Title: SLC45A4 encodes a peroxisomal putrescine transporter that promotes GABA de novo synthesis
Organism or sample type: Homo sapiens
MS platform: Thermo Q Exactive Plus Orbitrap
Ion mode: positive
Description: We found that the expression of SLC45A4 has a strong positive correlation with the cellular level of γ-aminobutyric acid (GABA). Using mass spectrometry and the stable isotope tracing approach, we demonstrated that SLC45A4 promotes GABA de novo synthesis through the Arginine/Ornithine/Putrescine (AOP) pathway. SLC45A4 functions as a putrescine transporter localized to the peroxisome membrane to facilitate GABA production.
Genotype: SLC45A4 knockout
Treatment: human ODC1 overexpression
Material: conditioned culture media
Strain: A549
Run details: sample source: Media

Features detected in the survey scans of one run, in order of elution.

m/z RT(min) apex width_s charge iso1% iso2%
156.088 4.46 8.8e4 31 - - -
126.066 4.46 4.8e4 41 - - -
84.056 4.46 4.7e4 56 - - -
103.132 4.46 4.5e4 16 - - -
207.159 4.46 9.2e4 28 - - -
132.054 4.47 6.1e4 13 - - -
157.083 4.47 4.5e4 26 - - -
205.033 4.47 5.0e4 34 - - -
293.196 4.47 4.8e4 193 - - -
247.227 4.47 4.4e4 42 - - -
282.118 4.47 4.2e4 13 - - -
441.297 4.47 4.1e4 15 - - -
446.217 4.47 3.9e4 6 - - -
155.076 4.47 3.9e4 21 - - -
167.013 4.48 9.6e4 16 - - -
111.067 4.48 7.5e4 33 - - -
267.172 4.48 4.4e4 25 - - -
172.097 4.48 4.3e4 69 - - -
142.123 4.48 3.9e4 10 - - -
95.024 4.49 3.9e4 53 - - -
306.264 4.49 4.8e4 29 - - -
247.154 4.49 4.6e4 21 - - -
249.206 4.49 3.8e4 6 - - -
156.138 4.50 1.2e5 42 - - -
203.223 4.50 6.7e4 18 - - -
194.147 4.50 6.0e4 58 - - -
166.098 4.50 5.9e4 102 - - -
202.144 4.50 4.9e4 129 - - -
174.149 4.50 4.4e4 26 - - -
153.077 4.50 3.9e4 2 - - -
302.196 4.50 3.7e4 16 - - -
543.901 4.50 1.6e5 27 - - -
173.129 4.50 8.8e4 18 - - -
133.099 4.50 7.4e4 12 - - -
245.095 4.50 7.0e4 7 - - -
378.129 4.50 4.4e4 11 - - -
415.278 4.50 4.3e4 4 - - -
222.149 4.50 4.3e4 33 - - -
278.211 4.50 4.1e4 11 - - -
266.160 4.50 4.1e4 9 - - -
245.063 4.50 4.0e4 8 - - -
235.154 4.51 6.8e4 32 - - -
141.066 4.51 5.6e4 63 - - -
243.064 4.51 4.2e4 28 - - -
227.175 4.51 3.7e4 6 - - -
115.076 4.51 5.8e4 44 - - -
168.138 4.51 4.3e4 57 - - -
134.106 4.52 9.4e4 12 - - -
323.197 4.52 3.9e4 25 - - -
256.154 4.52 3.9e4 4 - - -
205.143 4.52 3.8e4 4 - - -
148.097 4.53 1.3e5 39 - - -
158.118 4.53 9.9e4 12 - - -
226.144 4.53 6.2e4 49 - - -
181.134 4.53 4.7e4 79 - - -
156.102 4.53 4.7e4 85 - - -
363.228 4.53 4.3e4 57 - - -
680.480 4.53 3.7e4 4 - - -
88.040 4.53 4.9e4 51 - - -
123.081 4.53 4.0e4 19 - - -
244.998 4.53 3.8e4 3 - - -
121.040 4.54 5.5e4 72 - - -
267.144 4.54 4.6e4 76 - - -
206.129 4.54 4.5e4 47 - - -
345.231 4.54 4.2e4 37 - - -
354.264 4.54 4.0e4 6 - - -
135.003 4.54 7.7e4 7 - - -
174.113 4.54 4.3e4 62 - - -
235.118 4.55 6.5e4 20 - - -
238.165 4.55 5.2e4 253 - - -
606.871 4.55 5.2e4 3 - - -
184.133 4.55 5.1e4 46 - - -
228.196 4.55 4.9e4 88 - - -
304.285 4.55 3.9e4 5 - - -
198.113 4.55 3.9e4 13 - - -
210.185 4.55 3.9e4 20 - - -
562.895 4.55 4.1e4 10 - - -
200.128 4.56 9.9e4 49 - - -
379.070 4.56 7.4e4 8 - - -
186.113 4.56 4.7e4 47 - - -
225.196 4.56 4.1e4 40 - - -
268.175 4.56 3.9e4 19 - - -
188.092 4.56 3.8e4 6 - - -
392.264 4.57 1.1e5 39 - - -
179.128 4.57 4.7e4 57 - - -
284.185 4.57 4.3e4 39 - - -
400.254 4.57 4.2e4 25 - - -
482.405 4.57 4.0e4 46 - - -
240.131 4.57 3.9e4 9 - - -
358.091 4.57 4.4e4 5 - - -
253.191 4.57 4.3e4 12 - - -
291.253 4.57 4.0e4 40 - - -
113.035 4.57 3.9e4 6 - - -
86.061 4.58 6.0e4 65 - - -
183.113 4.58 3.8e4 24 - - -
581.919 4.60 6.0e4 13 - - -
289.101 4.60 4.6e4 6 - - -
504.338 4.60 4.2e4 3 - - -
218.139 4.61 3.7e4 10 - - -
570.940 4.63 9.0e4 17 - - -
